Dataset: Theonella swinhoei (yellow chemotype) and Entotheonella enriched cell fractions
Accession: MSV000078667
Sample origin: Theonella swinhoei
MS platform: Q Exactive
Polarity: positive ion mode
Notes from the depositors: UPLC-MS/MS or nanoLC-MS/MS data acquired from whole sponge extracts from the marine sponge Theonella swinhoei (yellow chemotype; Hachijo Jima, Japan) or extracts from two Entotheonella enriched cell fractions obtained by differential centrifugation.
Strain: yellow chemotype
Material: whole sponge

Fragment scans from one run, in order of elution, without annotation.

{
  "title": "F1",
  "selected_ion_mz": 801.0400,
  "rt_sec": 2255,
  "peakList": [[167.034, 100], [168.037, 13], [206.004, 2], [229.071, 2], [242.082, 2], [275.221, 3], [279.157, 3], [361.302, 3], [401.448, 3], [413.265, 16], [584.403, 3], [753.227, 3]]
}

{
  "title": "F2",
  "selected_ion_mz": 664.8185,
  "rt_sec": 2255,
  "peakList": [[149.023, 100], [150.027, 8], [157.122, 21], [167.034, 8], [167.055, 4], [175.133, 42], [211.976, 7], [233.174, 11], [254.888, 7], [266.959, 8], [274.273, 7], [283.262, 8], [285.009, 16], [299.061, 15], [355.068, 7], [359.028, 44], [383.887, 14], [495.268, 4]]
}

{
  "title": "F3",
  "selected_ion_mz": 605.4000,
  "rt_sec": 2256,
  "peakList": [[149.023, 31], [157.122, 16], [175.133, 40], [195.012, 7], [222.991, 16], [227.013, 35], [233.174, 13], [241.002, 20], [335.116, 40], [336.120, 8], [353.127, 100], [354.129, 16], [357.019, 14], [371.007, 12], [447.240, 7], [465.253, 10], [483.132, 12], [595.255, 7]]
}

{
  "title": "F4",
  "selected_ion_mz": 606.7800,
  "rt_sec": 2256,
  "peakList": [[149.023, 47], [157.122, 21], [171.138, 23], [175.133, 46], [222.991, 18], [227.013, 55], [227.201, 28], [229.009, 100], [233.175, 14], [241.002, 18], [266.959, 11], [309.279, 40], [335.117, 37], [353.127, 90], [354.131, 20], [357.019, 30], [359.014, 31], [483.133, 12]]
}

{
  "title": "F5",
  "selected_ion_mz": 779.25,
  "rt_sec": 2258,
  "peakList": [[167.034, 24], [175.133, 14], [307.099, 8], [310.158, 9], [311.166, 23], [319.011, 17], [329.177, 100], [330.180, 24], [342.989, 12], [344.990, 14], [347.187, 40], [348.190, 9], [433.202, 8], [437.104, 8], [457.116, 9], [477.193, 52], [478.196, 16], [589.319, 12]]
}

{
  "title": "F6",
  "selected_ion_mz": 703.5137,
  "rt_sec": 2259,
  "peakList": [[149.023, 100], [150.027, 9], [157.122, 20], [167.034, 10], [175.133, 45], [227.200, 12], [233.174, 14], [263.237, 7], [266.958, 6], [285.010, 10], [299.061, 14], [310.311, 10], [311.314, 10], [355.070, 8], [359.030, 6], [362.138, 7], [563.375, 6], [701.483, 8]]
}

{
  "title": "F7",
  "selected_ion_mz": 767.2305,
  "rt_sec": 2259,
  "peakList": [[159.138, 2], [167.034, 2], [171.138, 12], [172.141, 2], [175.133, 23], [176.136, 2], [185.081, 5], [199.169, 79], [200.173, 8], [227.200, 100], [228.204, 13], [233.174, 9], [266.958, 4], [291.217, 2], [299.062, 2], [311.294, 4], [375.199, 2], [748.630, 2]]
}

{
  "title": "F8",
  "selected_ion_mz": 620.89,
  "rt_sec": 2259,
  "peakList": [[165.971, 17], [193.966, 93], [211.977, 100], [226.008, 22], [242.002, 47], [244.018, 14], [262.101, 21], [269.997, 27], [278.096, 14], [285.992, 31], [288.008, 18], [288.080, 21], [306.091, 36], [323.094, 51], [324.100, 38], [338.133, 42], [351.089, 15], [418.217, 14]]
}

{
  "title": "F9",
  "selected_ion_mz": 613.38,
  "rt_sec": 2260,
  "peakList": [[105.034, 100], [149.023, 38], [235.026, 14], [257.010, 14], [263.058, 23], [306.102, 19], [307.099, 26], [316.014, 16], [317.011, 21], [319.011, 44], [324.979, 21], [326.980, 19], [337.022, 14], [341.993, 32], [342.991, 36], [344.991, 36], [351.089, 17], [437.105, 14]]
}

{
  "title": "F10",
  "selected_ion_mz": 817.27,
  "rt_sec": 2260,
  "peakList": [[175.133, 28], [193.966, 90], [211.977, 100], [226.008, 21], [242.002, 50], [244.018, 15], [262.101, 21], [269.997, 25], [285.992, 35], [288.008, 20], [288.080, 23], [305.083, 17], [306.091, 47], [323.094, 51], [324.101, 50], [338.132, 36], [418.217, 28], [427.246, 15]]
}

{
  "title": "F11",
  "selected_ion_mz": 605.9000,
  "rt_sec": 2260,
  "peakList": [[149.023, 30], [157.122, 15], [175.133, 30], [183.024, 7], [222.991, 18], [227.013, 54], [229.009, 23], [233.174, 11], [241.002, 21], [309.278, 8], [335.116, 44], [353.127, 100], [354.130, 16], [357.017, 22], [359.014, 7], [371.007, 12], [483.133, 11], [595.259, 8]]
}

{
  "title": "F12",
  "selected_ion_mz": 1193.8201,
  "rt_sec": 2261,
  "peakList": [[149.023, 45], [150.027, 14], [151.028, 4], [167.034, 5], [168.037, 1], [171.005, 10], [189.016, 13], [190.019, 1], [301.141, 46], [302.144, 7], [413.266, 100], [414.269, 25], [415.272, 2]]
}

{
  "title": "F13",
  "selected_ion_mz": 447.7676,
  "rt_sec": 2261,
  "peakList": [[71.086, 100], [73.048, 15], [91.058, 8], [105.034, 12], [149.023, 32], [165.018, 6], [165.971, 6], [167.055, 7], [193.966, 32], [207.065, 40], [211.977, 52], [226.008, 7], [242.002, 11], [244.018, 6], [269.997, 7], [323.094, 7], [338.132, 6], [359.028, 6]]
}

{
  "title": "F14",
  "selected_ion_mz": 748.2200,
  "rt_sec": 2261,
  "peakList": [[157.123, 40], [167.034, 27], [175.133, 100], [184.073, 25], [193.966, 17], [195.084, 19], [211.977, 33], [233.175, 44], [307.098, 13], [320.142, 14], [322.159, 33], [323.166, 33], [329.177, 51], [341.177, 34], [342.990, 15], [347.188, 20], [447.095, 14], [477.194, 26]]
}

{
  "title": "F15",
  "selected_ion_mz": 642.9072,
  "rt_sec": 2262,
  "peakList": [[105.034, 11], [165.971, 16], [193.966, 76], [211.977, 100], [212.980, 13], [226.008, 12], [242.003, 25], [244.018, 10], [255.963, 11], [262.102, 11], [269.997, 20], [285.992, 13], [288.008, 10], [288.081, 18], [306.090, 18], [323.094, 21], [324.101, 22], [338.133, 18]]
}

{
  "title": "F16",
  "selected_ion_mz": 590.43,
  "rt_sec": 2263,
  "peakList": [[167.034, 6], [171.138, 35], [175.133, 100], [176.136, 10], [179.064, 9], [183.078, 6], [211.977, 7], [227.200, 48], [228.204, 6], [233.175, 34], [249.992, 5], [264.007, 8], [285.009, 5], [291.215, 6], [299.061, 6], [309.279, 77], [310.281, 14], [413.267, 6]]
}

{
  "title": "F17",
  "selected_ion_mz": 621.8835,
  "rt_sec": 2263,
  "peakList": [[149.023, 10], [165.971, 16], [193.966, 83], [211.977, 100], [212.980, 12], [226.008, 18], [242.002, 41], [244.018, 13], [262.102, 11], [269.998, 22], [285.992, 20], [288.009, 11], [288.079, 16], [305.082, 11], [306.091, 21], [323.094, 37], [324.101, 25], [338.132, 30]]
}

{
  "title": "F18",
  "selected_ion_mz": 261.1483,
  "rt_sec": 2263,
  "peakList": [[57.071, 16], [65.039, 2], [71.086, 15], [111.044, 1], [121.029, 5], [149.023, 100], [150.027, 9]]
}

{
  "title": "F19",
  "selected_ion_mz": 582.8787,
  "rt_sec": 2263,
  "peakList": [[87.045, 3], [89.060, 3], [105.034, 9], [117.091, 4], [149.023, 100], [150.027, 9], [167.034, 6], [211.976, 5], [227.200, 12], [283.263, 28], [284.266, 5], [311.166, 8], [329.177, 44], [330.180, 8], [342.989, 5], [347.188, 19], [348.191, 4], [477.193, 8]]
}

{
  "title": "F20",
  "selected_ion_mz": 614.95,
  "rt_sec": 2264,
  "peakList": [[149.023, 79], [238.963, 30], [263.057, 56], [289.089, 36], [307.099, 71], [316.013, 31], [317.011, 56], [319.011, 100], [321.006, 41], [324.979, 57], [326.980, 36], [337.021, 31], [341.993, 68], [342.990, 91], [344.990, 80], [351.090, 38], [437.105, 40], [457.116, 31]]
}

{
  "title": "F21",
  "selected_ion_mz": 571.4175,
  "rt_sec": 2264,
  "peakList": [[159.138, 2], [163.133, 7], [167.034, 5], [175.133, 33], [182.190, 100], [183.193, 11], [227.200, 14], [228.205, 2], [229.944, 2], [233.174, 11], [251.185, 2], [291.217, 2], [309.228, 2], [311.295, 2], [369.354, 3], [413.265, 13], [569.321, 2], [569.394, 8]]
}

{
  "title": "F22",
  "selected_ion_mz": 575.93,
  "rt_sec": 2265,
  "peakList": [[167.034, 4], [175.133, 29], [182.191, 4], [193.966, 6], [211.977, 9], [212.985, 3], [233.175, 12], [235.976, 5], [247.997, 8], [249.992, 100], [268.003, 29], [276.979, 8], [279.965, 3], [293.981, 8], [294.990, 21], [311.991, 3], [353.126, 4], [413.266, 4]]
}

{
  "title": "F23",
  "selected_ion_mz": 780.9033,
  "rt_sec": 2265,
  "peakList": [[167.034, 93], [175.133, 38], [249.042, 19], [263.058, 26], [291.089, 18], [311.167, 27], [319.011, 53], [321.007, 24], [329.177, 100], [330.180, 44], [344.990, 46], [346.986, 20], [347.188, 44], [457.114, 27], [459.113, 18], [477.193, 46], [478.193, 26], [569.243, 22]]
}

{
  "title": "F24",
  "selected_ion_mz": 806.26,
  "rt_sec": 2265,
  "peakList": [[171.006, 5], [189.016, 8], [193.977, 1], [301.141, 36], [302.144, 13], [306.101, 3], [316.014, 4], [323.980, 2], [334.024, 1], [341.993, 7], [342.992, 2], [350.091, 2], [413.266, 100], [414.269, 58], [415.273, 12], [436.107, 2], [462.216, 1], [678.362, 1]]
}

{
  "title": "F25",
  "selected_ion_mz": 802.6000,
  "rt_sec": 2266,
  "peakList": [[167.034, 12], [168.037, 4], [171.005, 2], [189.015, 4], [301.140, 28], [302.144, 3], [353.127, 3], [413.266, 100], [414.269, 21]]
}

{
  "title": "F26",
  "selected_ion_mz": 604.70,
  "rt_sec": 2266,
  "peakList": [[175.133, 86], [176.136, 11], [195.012, 6], [222.991, 12], [233.174, 27], [241.002, 21], [335.116, 39], [336.119, 8], [353.127, 100], [354.130, 16], [371.007, 15], [371.136, 8], [447.241, 7], [465.250, 12], [483.132, 21], [577.375, 12], [595.254, 17], [596.261, 8]]
}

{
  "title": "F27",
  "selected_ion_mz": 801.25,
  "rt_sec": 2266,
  "peakList": [[167.034, 100], [168.037, 15], [169.038, 2], [205.027, 1], [279.159, 2], [301.140, 8], [335.114, 2], [353.127, 4], [413.267, 30], [567.175, 2], [595.258, 2], [687.814, 2]]
}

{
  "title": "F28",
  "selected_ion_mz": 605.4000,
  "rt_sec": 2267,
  "peakList": [[149.023, 34], [157.122, 18], [175.133, 43], [222.991, 19], [227.013, 40], [233.175, 13], [241.002, 27], [335.116, 42], [336.120, 7], [353.127, 100], [354.130, 16], [357.018, 16], [371.006, 12], [371.138, 7], [447.241, 7], [465.249, 7], [483.133, 15], [595.259, 8]]
}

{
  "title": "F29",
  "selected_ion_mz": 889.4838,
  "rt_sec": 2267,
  "peakList": [[149.023, 61], [252.872, 21], [254.888, 21], [256.945, 20], [265.950, 15], [328.904, 39], [337.002, 16], [354.880, 18], [355.890, 29], [356.898, 43], [372.894, 100], [373.898, 21], [382.878, 64], [383.885, 68], [384.890, 16], [468.016, 17], [485.019, 19], [502.899, 26]]
}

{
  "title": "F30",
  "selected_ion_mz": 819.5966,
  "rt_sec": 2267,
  "peakList": [[175.133, 25], [193.966, 86], [211.976, 100], [226.007, 25], [242.002, 50], [285.992, 32], [288.080, 21], [306.090, 49], [307.096, 20], [319.010, 32], [323.094, 53], [324.100, 52], [329.177, 42], [338.132, 31], [344.990, 26], [418.216, 25], [429.261, 30], [477.193, 22]]
}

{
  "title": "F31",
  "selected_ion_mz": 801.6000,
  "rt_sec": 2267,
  "peakList": [[167.034, 67], [168.037, 12], [169.038, 2], [171.005, 2], [189.016, 5], [215.087, 1], [279.158, 1], [289.732, 1], [301.141, 29], [301.228, 1], [307.125, 1], [335.115, 3], [353.126, 9], [413.266, 100], [619.038, 1], [732.877, 2]]
}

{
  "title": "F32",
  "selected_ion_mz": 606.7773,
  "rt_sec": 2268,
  "peakList": [[149.023, 35], [157.122, 13], [171.138, 10], [175.133, 34], [222.991, 11], [227.013, 50], [227.200, 16], [229.009, 100], [233.174, 12], [241.002, 14], [266.959, 10], [309.279, 56], [310.283, 8], [335.116, 27], [353.127, 50], [354.131, 11], [357.019, 20], [359.014, 33]]
}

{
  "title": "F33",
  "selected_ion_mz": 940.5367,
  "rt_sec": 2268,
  "peakList": [[71.086, 27], [105.034, 26], [140.082, 28], [149.023, 27], [165.971, 14], [181.966, 17], [183.982, 13], [199.977, 17], [211.976, 27], [221.961, 96], [222.965, 12], [239.971, 100], [240.974, 11], [248.948, 14], [266.958, 88], [283.961, 16], [288.080, 18], [550.437, 11]]
}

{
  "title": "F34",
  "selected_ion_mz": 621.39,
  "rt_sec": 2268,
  "peakList": [[149.023, 15], [165.971, 18], [193.966, 85], [211.977, 100], [226.007, 22], [242.002, 41], [244.018, 14], [262.101, 19], [269.997, 26], [285.992, 29], [288.008, 20], [288.080, 20], [305.082, 18], [306.091, 35], [323.094, 47], [324.100, 40], [338.132, 43], [418.215, 17]]
}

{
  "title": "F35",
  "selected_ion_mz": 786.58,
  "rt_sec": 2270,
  "peakList": [[167.034, 43], [171.138, 45], [173.042, 23], [175.133, 100], [176.136, 10], [199.169, 14], [211.976, 12], [227.200, 65], [228.204, 14], [233.175, 46], [285.166, 13], [311.294, 21], [325.182, 9], [343.192, 34], [361.202, 9], [393.298, 9], [397.291, 12], [491.209, 10]]
}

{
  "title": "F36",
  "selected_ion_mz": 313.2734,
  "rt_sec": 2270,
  "peakList": [[57.034, 23], [57.071, 100], [67.055, 17], [69.071, 25], [71.086, 92], [81.070, 35], [83.086, 32], [85.102, 45], [89.060, 10], [91.055, 46], [95.086, 46], [97.102, 17], [109.102, 26], [123.117, 13], [149.023, 21], [159.117, 14], [225.043, 12], [313.274, 13]]
}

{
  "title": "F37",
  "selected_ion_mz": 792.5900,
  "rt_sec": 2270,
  "peakList": [[175.133, 48], [178.018, 21], [181.034, 30], [187.024, 36], [199.045, 21], [233.175, 25], [311.040, 60], [312.041, 21], [329.050, 100], [330.052, 29], [331.049, 19], [337.149, 30], [355.030, 54], [441.176, 74], [442.178, 31], [449.274, 29], [467.155, 61], [468.157, 25]]
}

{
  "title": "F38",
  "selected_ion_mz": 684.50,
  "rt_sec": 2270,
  "peakList": [[149.023, 100], [157.122, 9], [167.034, 10], [175.133, 17], [195.084, 4], [211.977, 6], [225.042, 6], [227.013, 4], [227.200, 5], [233.174, 6], [239.095, 4], [283.263, 6], [285.010, 9], [299.061, 9], [355.069, 7], [359.028, 23], [360.026, 6], [457.264, 6]]
}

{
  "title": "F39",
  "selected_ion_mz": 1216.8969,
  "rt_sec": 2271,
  "peakList": [[167.034, 31], [175.133, 100], [176.136, 6], [184.119, 5], [233.174, 39], [266.959, 9], [329.179, 35], [347.187, 8], [413.266, 10], [477.191, 11], [853.589, 9], [911.624, 13], [969.669, 11], [1027.710, 15], [1085.724, 8]]
}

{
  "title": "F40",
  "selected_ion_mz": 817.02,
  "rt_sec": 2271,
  "peakList": [[193.966, 85], [211.977, 100], [226.007, 22], [242.002, 48], [244.018, 15], [262.101, 20], [269.997, 26], [285.992, 37], [288.008, 21], [288.080, 23], [305.082, 20], [306.090, 48], [323.094, 54], [324.101, 48], [338.132, 36], [366.127, 15], [382.122, 15], [418.216, 30]]
}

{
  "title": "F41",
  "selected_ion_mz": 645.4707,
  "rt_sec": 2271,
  "peakList": [[149.023, 100], [150.027, 7], [165.971, 3], [167.034, 9], [193.966, 15], [194.969, 3], [211.977, 22], [212.980, 4], [242.003, 5], [269.997, 4], [285.992, 3], [288.080, 4], [289.084, 2], [306.091, 4], [307.096, 2], [323.093, 6], [324.100, 6], [338.132, 3]]
}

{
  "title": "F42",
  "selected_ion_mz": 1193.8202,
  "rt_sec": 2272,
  "peakList": [[121.029, 1], [149.023, 93], [150.027, 28], [151.028, 7], [167.034, 10], [168.037, 3], [171.005, 10], [189.016, 12], [190.019, 1], [301.141, 44], [302.144, 8], [413.266, 100], [414.269, 26], [415.273, 2]]
}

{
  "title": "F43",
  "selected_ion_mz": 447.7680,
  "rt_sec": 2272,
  "peakList": [[71.086, 100], [73.048, 8], [91.058, 6], [105.034, 16], [149.023, 32], [165.971, 6], [193.966, 36], [207.065, 16], [211.976, 51], [212.981, 6], [226.008, 7], [242.002, 12], [244.018, 7], [269.997, 8], [288.080, 7], [323.092, 8], [338.133, 6], [342.990, 6]]
}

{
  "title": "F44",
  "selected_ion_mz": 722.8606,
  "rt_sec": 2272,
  "peakList": [[150.026, 12], [157.122, 18], [167.034, 15], [171.138, 57], [172.141, 5], [175.133, 43], [199.169, 40], [227.200, 100], [228.204, 15], [233.174, 16], [299.061, 7], [307.099, 6], [309.279, 6], [311.294, 25], [317.012, 7], [329.177, 9], [342.990, 14], [704.602, 7]]
}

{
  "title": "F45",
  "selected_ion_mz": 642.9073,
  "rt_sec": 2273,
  "peakList": [[149.023, 8], [165.971, 16], [193.966, 72], [193.992, 9], [211.977, 100], [212.979, 11], [226.008, 12], [242.002, 24], [244.018, 9], [255.963, 10], [262.101, 10], [269.997, 21], [285.992, 14], [288.081, 15], [306.090, 18], [323.093, 23], [324.100, 18], [338.133, 18]]
}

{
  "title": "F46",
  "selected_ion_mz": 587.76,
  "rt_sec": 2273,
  "peakList": [[149.023, 86], [150.027, 7], [157.122, 40], [167.093, 5], [175.133, 100], [179.064, 19], [193.966, 7], [211.976, 5], [227.200, 10], [228.204, 8], [233.174, 31], [256.262, 26], [264.066, 5], [335.839, 5], [463.024, 5], [477.081, 6], [479.841, 6], [535.909, 6]]
}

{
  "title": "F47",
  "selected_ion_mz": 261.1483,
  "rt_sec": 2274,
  "peakList": [[57.071, 16], [65.039, 1], [71.086, 15], [111.044, 1], [121.029, 5], [141.959, 1], [149.023, 100], [150.027, 10]]
}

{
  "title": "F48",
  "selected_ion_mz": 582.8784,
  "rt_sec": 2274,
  "peakList": [[87.045, 3], [105.034, 8], [149.023, 100], [150.027, 10], [167.034, 6], [211.977, 4], [227.200, 10], [238.964, 3], [283.262, 4], [307.099, 4], [311.166, 9], [317.010, 3], [329.177, 41], [330.180, 8], [342.989, 6], [347.188, 21], [348.191, 5], [477.193, 7]]
}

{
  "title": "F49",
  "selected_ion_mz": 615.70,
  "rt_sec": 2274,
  "peakList": [[149.023, 72], [196.974, 32], [235.026, 33], [238.964, 27], [257.010, 30], [263.057, 68], [291.089, 29], [307.099, 53], [317.010, 50], [319.011, 100], [321.007, 46], [324.978, 33], [326.980, 44], [341.992, 30], [342.990, 79], [344.990, 75], [346.986, 47], [437.106, 37]]
}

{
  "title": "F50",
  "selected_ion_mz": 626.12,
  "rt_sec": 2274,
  "peakList": [[149.023, 100], [150.027, 9], [157.122, 13], [167.034, 9], [175.133, 31], [193.966, 17], [211.977, 31], [227.200, 38], [233.175, 13], [242.002, 13], [249.956, 29], [252.873, 12], [254.888, 10], [283.263, 18], [285.010, 11], [323.094, 8], [355.069, 10], [383.885, 22]]
}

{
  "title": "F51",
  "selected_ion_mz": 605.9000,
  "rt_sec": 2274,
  "peakList": [[149.023, 29], [157.122, 15], [175.133, 33], [183.023, 9], [222.991, 21], [227.013, 59], [229.009, 27], [233.174, 11], [241.002, 26], [309.278, 37], [335.116, 46], [336.119, 9], [353.127, 100], [354.130, 19], [357.019, 23], [371.007, 13], [371.138, 8], [483.132, 13]]
}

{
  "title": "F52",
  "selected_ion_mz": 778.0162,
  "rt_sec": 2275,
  "peakList": [[149.023, 100], [150.027, 9], [167.034, 8], [211.977, 4], [310.158, 4], [311.166, 11], [317.011, 4], [319.011, 6], [329.177, 56], [330.180, 13], [342.990, 5], [344.990, 5], [347.188, 21], [348.191, 5], [433.204, 4], [437.104, 4], [477.193, 20], [478.197, 6]]
}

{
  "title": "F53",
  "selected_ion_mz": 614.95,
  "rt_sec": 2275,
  "peakList": [[149.023, 80], [238.963, 32], [263.057, 52], [291.090, 39], [307.098, 62], [316.013, 34], [317.010, 57], [319.011, 100], [321.006, 49], [324.979, 46], [326.979, 43], [341.993, 48], [342.990, 83], [344.990, 86], [346.986, 46], [351.089, 42], [437.103, 38], [457.118, 32]]
}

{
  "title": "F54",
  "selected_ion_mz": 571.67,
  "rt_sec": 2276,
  "peakList": [[163.133, 15], [167.034, 18], [175.133, 58], [182.059, 3], [182.190, 100], [183.194, 11], [211.977, 3], [227.200, 26], [228.204, 4], [233.175, 19], [301.141, 3], [319.012, 3], [362.141, 4], [368.355, 4], [369.354, 16], [413.266, 25], [560.499, 3], [569.401, 5]]
}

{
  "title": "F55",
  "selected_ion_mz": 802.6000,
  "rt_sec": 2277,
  "peakList": [[167.034, 7], [168.037, 2], [171.005, 4], [189.016, 6], [301.141, 30], [302.144, 3], [335.117, 1], [353.127, 3], [413.266, 100], [414.269, 21]]
}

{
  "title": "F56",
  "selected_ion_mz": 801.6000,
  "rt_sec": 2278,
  "peakList": [[167.034, 52], [168.037, 13], [169.040, 2], [171.005, 2], [189.016, 2], [191.015, 1], [273.781, 1], [301.141, 25], [335.114, 1], [353.127, 6], [413.266, 100]]
}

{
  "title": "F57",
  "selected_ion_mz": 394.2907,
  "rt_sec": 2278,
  "peakList": [[57.071, 11], [58.074, 3], [71.086, 14], [72.090, 4], [149.023, 100], [150.027, 56], [151.028, 7], [167.034, 2], [168.038, 1]]
}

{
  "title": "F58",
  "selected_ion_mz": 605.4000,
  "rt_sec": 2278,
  "peakList": [[149.023, 32], [157.122, 22], [175.133, 52], [222.991, 21], [227.013, 37], [233.174, 14], [241.002, 21], [335.117, 41], [336.119, 7], [353.127, 100], [354.130, 18], [357.019, 16], [371.007, 13], [371.137, 7], [447.242, 7], [465.254, 8], [483.132, 11], [595.258, 7]]
}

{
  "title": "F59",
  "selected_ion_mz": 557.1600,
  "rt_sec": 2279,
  "peakList": [[157.123, 20], [167.034, 84], [168.069, 100], [175.133, 48], [177.088, 11], [193.120, 9], [193.964, 10], [211.976, 16], [233.175, 16], [270.955, 13], [299.061, 8], [307.100, 9], [317.011, 10], [341.994, 9], [342.989, 11], [351.088, 8], [383.884, 10], [413.265, 24]]
}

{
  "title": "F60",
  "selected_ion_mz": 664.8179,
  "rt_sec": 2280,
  "peakList": [[149.023, 100], [150.026, 10], [157.122, 17], [167.034, 6], [167.055, 6], [168.069, 9], [175.133, 33], [211.977, 8], [233.174, 11], [239.094, 7], [266.958, 6], [274.273, 10], [285.008, 11], [299.061, 8], [326.007, 9], [342.993, 6], [359.028, 39], [383.885, 7]]
}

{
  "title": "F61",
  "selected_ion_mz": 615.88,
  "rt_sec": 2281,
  "peakList": [[149.023, 82], [196.974, 44], [238.964, 33], [249.042, 40], [257.010, 32], [263.057, 58], [291.089, 30], [307.099, 50], [317.011, 57], [319.011, 91], [321.006, 57], [324.979, 36], [326.979, 33], [342.990, 87], [344.990, 100], [346.985, 40], [351.090, 37], [437.106, 31]]
}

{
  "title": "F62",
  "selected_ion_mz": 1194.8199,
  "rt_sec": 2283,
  "peakList": [[149.023, 15], [150.027, 6], [151.028, 2], [167.034, 2], [171.005, 11], [189.016, 15], [190.019, 1], [301.141, 48], [302.144, 9], [303.147, 1], [413.266, 100], [414.269, 30], [415.272, 4]]
}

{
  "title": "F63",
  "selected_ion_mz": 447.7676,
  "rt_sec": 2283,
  "peakList": [[71.086, 100], [72.090, 7], [73.048, 9], [91.058, 7], [105.034, 14], [149.023, 20], [165.971, 7], [193.966, 32], [207.065, 8], [211.977, 55], [212.980, 6], [226.008, 7], [242.002, 12], [244.019, 6], [269.997, 9], [288.080, 6], [307.099, 6], [323.094, 9]]
}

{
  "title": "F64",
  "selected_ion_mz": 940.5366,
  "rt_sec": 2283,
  "peakList": [[71.086, 32], [105.034, 26], [140.082, 35], [149.023, 31], [165.971, 14], [181.966, 16], [183.982, 12], [199.977, 15], [211.977, 28], [221.961, 90], [222.965, 11], [239.971, 100], [240.975, 11], [248.948, 12], [266.958, 82], [283.961, 14], [288.081, 16], [550.438, 15]]
}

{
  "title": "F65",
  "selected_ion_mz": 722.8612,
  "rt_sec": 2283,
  "peakList": [[150.027, 7], [157.123, 7], [167.034, 9], [171.138, 38], [172.141, 4], [175.133, 16], [199.169, 50], [200.172, 4], [227.200, 100], [228.204, 13], [233.174, 6], [299.062, 4], [309.278, 5], [311.294, 13], [317.010, 5], [329.176, 5], [342.990, 7], [477.194, 4]]
}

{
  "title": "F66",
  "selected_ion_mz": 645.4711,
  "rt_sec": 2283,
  "peakList": [[149.023, 100], [165.971, 16], [193.966, 63], [194.969, 11], [211.977, 90], [212.980, 19], [226.008, 11], [242.002, 25], [244.018, 11], [269.997, 16], [285.992, 14], [288.009, 9], [288.080, 15], [306.090, 21], [307.096, 10], [323.094, 22], [324.100, 27], [338.133, 14]]
}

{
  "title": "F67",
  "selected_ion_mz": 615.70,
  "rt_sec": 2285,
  "peakList": [[149.023, 84], [196.974, 34], [263.057, 62], [291.088, 33], [307.099, 50], [317.011, 53], [319.011, 100], [321.007, 53], [324.979, 45], [326.979, 39], [337.020, 38], [341.993, 32], [342.991, 79], [344.991, 90], [346.986, 44], [351.092, 39], [437.105, 36], [457.116, 31]]
}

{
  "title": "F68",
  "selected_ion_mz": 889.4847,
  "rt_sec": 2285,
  "peakList": [[149.023, 57], [252.872, 20], [254.888, 22], [256.945, 18], [265.950, 18], [328.904, 39], [337.002, 18], [354.880, 19], [355.890, 27], [356.898, 49], [372.894, 100], [373.898, 21], [382.878, 64], [383.885, 69], [384.889, 18], [468.016, 18], [485.019, 18], [502.900, 26]]
}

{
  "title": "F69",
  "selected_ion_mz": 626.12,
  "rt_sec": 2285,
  "peakList": [[149.023, 100], [150.027, 7], [157.122, 22], [167.034, 10], [175.133, 50], [193.966, 16], [211.977, 31], [227.200, 43], [233.175, 18], [242.002, 11], [249.956, 33], [252.873, 9], [254.889, 7], [283.263, 17], [285.009, 12], [299.062, 9], [355.069, 14], [383.886, 17]]
}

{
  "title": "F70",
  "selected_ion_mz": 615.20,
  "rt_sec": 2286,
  "peakList": [[149.023, 84], [196.974, 35], [249.042, 37], [263.058, 62], [301.000, 37], [307.099, 63], [317.011, 67], [319.011, 100], [321.007, 45], [324.979, 51], [326.980, 40], [341.993, 64], [342.990, 94], [344.991, 97], [346.985, 39], [351.090, 39], [437.105, 38], [457.116, 40]]
}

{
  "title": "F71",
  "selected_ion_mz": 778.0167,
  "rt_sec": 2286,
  "peakList": [[129.055, 4], [149.023, 100], [150.027, 9], [167.034, 8], [211.976, 3], [310.158, 3], [311.166, 11], [319.011, 5], [329.177, 55], [330.180, 13], [342.989, 3], [344.991, 5], [347.188, 20], [348.191, 5], [433.203, 5], [477.193, 20], [478.197, 6], [589.318, 3]]
}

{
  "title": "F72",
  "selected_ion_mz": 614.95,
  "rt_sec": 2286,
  "peakList": [[149.023, 85], [249.043, 34], [263.057, 52], [291.089, 30], [307.099, 62], [317.010, 47], [319.011, 100], [321.006, 41], [324.978, 43], [326.979, 37], [337.022, 33], [341.992, 45], [342.990, 88], [344.990, 70], [346.985, 36], [351.089, 39], [437.106, 43], [457.117, 30]]
}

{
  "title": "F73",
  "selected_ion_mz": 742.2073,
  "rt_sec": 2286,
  "peakList": [[157.122, 7], [167.034, 11], [171.138, 21], [175.133, 19], [193.966, 7], [211.977, 13], [227.200, 32], [233.174, 7], [242.002, 7], [299.061, 12], [301.141, 29], [308.142, 6], [310.159, 6], [311.294, 15], [329.177, 9], [359.027, 6], [413.266, 100], [414.269, 23]]
}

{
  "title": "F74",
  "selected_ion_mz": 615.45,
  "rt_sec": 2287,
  "peakList": [[149.023, 89], [249.043, 39], [263.057, 58], [291.089, 33], [307.100, 56], [317.011, 51], [319.011, 100], [321.007, 48], [324.978, 47], [326.980, 41], [337.022, 33], [341.993, 39], [342.990, 87], [344.990, 88], [346.985, 38], [351.089, 43], [437.105, 36], [457.116, 39]]
}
